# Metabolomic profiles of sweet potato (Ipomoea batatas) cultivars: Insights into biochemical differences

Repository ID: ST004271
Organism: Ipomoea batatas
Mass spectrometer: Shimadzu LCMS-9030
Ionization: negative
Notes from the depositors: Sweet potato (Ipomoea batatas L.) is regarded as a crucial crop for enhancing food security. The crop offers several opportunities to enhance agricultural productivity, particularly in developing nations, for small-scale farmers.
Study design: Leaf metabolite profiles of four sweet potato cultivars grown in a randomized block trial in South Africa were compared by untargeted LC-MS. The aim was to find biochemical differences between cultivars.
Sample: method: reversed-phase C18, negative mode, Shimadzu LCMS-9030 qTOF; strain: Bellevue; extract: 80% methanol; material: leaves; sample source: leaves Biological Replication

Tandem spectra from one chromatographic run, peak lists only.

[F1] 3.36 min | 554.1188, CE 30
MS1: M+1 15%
big peaks [>25%]: 161.0239 288.5258

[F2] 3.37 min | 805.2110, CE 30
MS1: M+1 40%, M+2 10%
big peaks [>25%]: 263.0781 191.0561 353.0874 165.0200 463.0909 179.0560 327.0704 | mid-size peaks [5-25%]: 221.0686 301.0386 477.1346

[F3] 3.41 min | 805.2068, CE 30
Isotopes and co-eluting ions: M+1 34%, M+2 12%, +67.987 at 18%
big peaks [>25%]: 179.0558 263.0789 327.0720 463.0884 191.0575 353.0877 165.0193 221.0710 323.1008

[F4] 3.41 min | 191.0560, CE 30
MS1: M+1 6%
big peaks [>25%]: 191.0575

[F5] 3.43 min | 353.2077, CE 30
big peaks [>25%]: 191.0560 | mid-size peaks [5-25%]: 135.0446 173.0451 179.0346 | small peaks [<5%]: 127.0401 161.0238

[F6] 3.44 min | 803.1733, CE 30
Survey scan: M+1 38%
big peaks [>25%]: 759.1813 | mid-size peaks [5-25%]: 434.0683 191.0547 641.1750 517.1183 744.7065 299.0512 449.0929

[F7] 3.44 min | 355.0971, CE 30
big peaks [>25%]: 160.0166 193.0600 191.0583 175.0390 192.0603 | mid-size peaks [5-25%]: 161.0240 137.0473 136.0470

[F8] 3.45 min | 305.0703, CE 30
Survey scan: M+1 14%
big peaks [>25%]: 225.1117

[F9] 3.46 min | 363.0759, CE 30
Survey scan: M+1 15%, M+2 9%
big peaks [>25%]: 363.0768 | mid-size peaks [5-25%]: 241.0014 180.9827 241.8449

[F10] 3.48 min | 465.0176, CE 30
big peaks [>25%]: 191.0560 303.0875 192.9964 137.0241 | mid-size peaks [5-25%]: 244.0750 125.0237 385.0600 166.0264 151.0402 259.0980 150.0309 | small peaks [<5%]: 285.0771 165.0557 219.0659 217.0870 202.0627 109.0289 191.1285 165.0206 138.0116 226.0632 122.0392

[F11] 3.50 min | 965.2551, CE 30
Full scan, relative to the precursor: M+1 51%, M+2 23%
big peaks [>25%]: 965.2535 771.1784 933.2332 | mid-size peaks [5-25%]: 609.1485 353.0851 299.0599 803.1760 803.2122 | small peaks [<5%]: 683.2460

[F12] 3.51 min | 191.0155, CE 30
big peaks [>25%]: 191.0554

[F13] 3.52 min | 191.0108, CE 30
big peaks [>25%]: 109.0288

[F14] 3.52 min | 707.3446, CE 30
big peaks [>25%]: 191.0561 353.0884 | small peaks [<5%]: 191.1368 191.1494

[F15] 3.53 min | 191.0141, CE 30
big peaks [>25%]: 109.0281 108.0208

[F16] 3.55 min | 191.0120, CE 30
big peaks [>25%]: 109.0290

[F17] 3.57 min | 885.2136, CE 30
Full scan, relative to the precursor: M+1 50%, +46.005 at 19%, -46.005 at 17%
big peaks [>25%]: 531.1151 369.0845 | mid-size peaks [5-25%]: 885.2067 339.0522 207.0507 723.1868 | small peaks [<5%]: 705.1680 375.0719 189.0419

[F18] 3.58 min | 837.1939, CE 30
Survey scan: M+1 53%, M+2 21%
big peaks [>25%]: 305.0701 | small peaks [<5%]: 150.6284 306.2299

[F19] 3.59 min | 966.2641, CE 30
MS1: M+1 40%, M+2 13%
big peaks [>25%]: 966.2601 804.2116 | mid-size peaks [5-25%]: 786.2035 934.2263

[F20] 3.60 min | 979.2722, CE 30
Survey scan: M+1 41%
big peaks [>25%]: 979.2746 785.1923 | mid-size peaks [5-25%]: 947.2441 817.1982

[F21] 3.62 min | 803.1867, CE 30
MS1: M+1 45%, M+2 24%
big peaks [>25%]: 803.1877 353.0887 449.0887 405.0985 641.1539 191.0554 363.0867 651.1324 297.0405 423.1071 | mid-size peaks [5-25%]: 407.0772 179.0324 467.0970 243.0316

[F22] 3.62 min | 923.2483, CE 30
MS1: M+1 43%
big peaks [>25%]: 761.1949 | mid-size peaks [5-25%]: 923.2413 743.1808 299.0555 637.1422

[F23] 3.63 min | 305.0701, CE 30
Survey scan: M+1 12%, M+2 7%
big peaks [>25%]: 225.1143

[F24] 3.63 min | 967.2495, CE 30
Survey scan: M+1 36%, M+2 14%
big peaks [>25%]: 967.2569 383.0983 805.2107 503.1406 485.1321 341.0874 | mid-size peaks [5-25%]: 639.1603 477.1056 787.2014 804.2072 519.1124 621.1465 463.0894 251.0559 643.1785 281.0667 | small peaks [<5%]: 961.5226 239.9442

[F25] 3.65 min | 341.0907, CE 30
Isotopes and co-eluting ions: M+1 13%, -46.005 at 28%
big peaks [>25%]: 341.0914 137.0234 240.9995

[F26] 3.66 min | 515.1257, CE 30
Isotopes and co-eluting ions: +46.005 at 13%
big peaks [>25%]: 191.0557 161.0242 173.0444 | mid-size peaks [5-25%]: 281.0457 179.0355 297.0746 323.0595 471.1549 323.0772 341.0665 135.0473 | small peaks [<5%]: 471.7274

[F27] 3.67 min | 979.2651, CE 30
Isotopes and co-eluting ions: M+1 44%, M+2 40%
big peaks [>25%]: 979.2725 785.1935 625.1436 | mid-size peaks [5-25%]: 947.2421 191.0557 817.1889 817.2189 353.0904 623.1602 | small peaks [<5%]: 767.1451 785.1578 622.7418 799.1829

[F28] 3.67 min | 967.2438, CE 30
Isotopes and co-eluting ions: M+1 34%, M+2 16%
big peaks [>25%]: 503.1408 967.2471 341.0904 383.0990 485.1304 773.1862 805.2152 | mid-size peaks [5-25%]: 639.1568 463.0909 621.1546 804.2067 | small peaks [<5%]: 301.0265 539.6542 389.0731

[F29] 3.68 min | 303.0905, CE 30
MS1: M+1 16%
big peaks [>25%]: 303.0933 134.6178 | mid-size peaks [5-25%]: 127.1780

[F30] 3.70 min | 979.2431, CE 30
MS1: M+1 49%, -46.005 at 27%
big peaks [>25%]: 625.1433 353.0880 979.2443 785.1993 | mid-size peaks [5-25%]: 191.0559 947.2504 817.1971 626.1425 | small peaks [<5%]: 817.2238 947.2009 625.4794

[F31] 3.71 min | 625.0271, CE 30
big peaks [>25%]: 300.0278 | mid-size peaks [5-25%]: 301.0356 | small peaks [<5%]: 178.9983 445.0787 271.0245 299.0197

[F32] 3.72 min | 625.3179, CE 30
big peaks [>25%]: 300.0279 | mid-size peaks [5-25%]: 301.0355 | small peaks [<5%]: 271.0253 178.9986 445.0779 255.0297 299.0208 300.1497

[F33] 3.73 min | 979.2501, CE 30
big peaks [>25%]: 625.1421 785.1964 353.0883 | mid-size peaks [5-25%]: 979.2602 947.2474 817.1891 817.2180 191.0547 785.1594 | small peaks [<5%]: 463.0935 767.1471 281.0121 947.0987

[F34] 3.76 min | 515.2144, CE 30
big peaks [>25%]: 173.0454 179.0348 191.0561 135.0447 | mid-size peaks [5-25%]: 353.0885 161.0244 335.0777 155.0347 | small peaks [<5%]: 137.0241

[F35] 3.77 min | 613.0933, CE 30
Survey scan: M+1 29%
big peaks [>25%]: 353.0892 179.0352 289.0703 173.0453 515.1244 | mid-size peaks [5-25%]: 191.0561 341.0677 135.0438 335.0749 161.0235

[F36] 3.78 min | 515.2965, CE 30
big peaks [>25%]: 179.0348 173.0453 191.0559 135.0447 | mid-size peaks [5-25%]: 353.0882 161.0242 335.0777 155.0346 | small peaks [<5%]: 137.0238

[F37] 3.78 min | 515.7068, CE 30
big peaks [>25%]: 179.0348 173.0453 191.0559 180.0381 174.0488 192.0594 354.0909 | mid-size peaks [5-25%]: 135.0449 353.0887 161.0237 336.0812 136.0482 155.0347 335.0777 162.0273 | small peaks [<5%]: 137.0239 156.0378 173.1199 191.1337 191.1494

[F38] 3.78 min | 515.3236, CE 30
big peaks [>25%]: 179.0347 191.0560 173.0453 135.0448 | mid-size peaks [5-25%]: 353.0882 161.0240 335.0776 155.0346 | small peaks [<5%]: 137.0237

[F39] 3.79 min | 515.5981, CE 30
big peaks [>25%]: 179.0349 191.0560 173.0454 180.0383 135.0448 192.0594 | mid-size peaks [5-25%]: 174.0486 354.0916 353.0881 161.0244 336.0822 136.0478 335.0770 155.0353 | small peaks [<5%]: 162.0277 137.0241 156.0366 173.1301 191.1348

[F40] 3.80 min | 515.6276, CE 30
big peaks [>25%]: 179.0350 191.0563 173.0453 180.0381 192.0597 135.0447 174.0487 | mid-size peaks [5-25%]: 354.0913 353.0888 161.0244 136.0486 155.0345 336.0811 162.0266 191.1398 | small peaks [<5%]: 335.0788 137.0242 156.0378
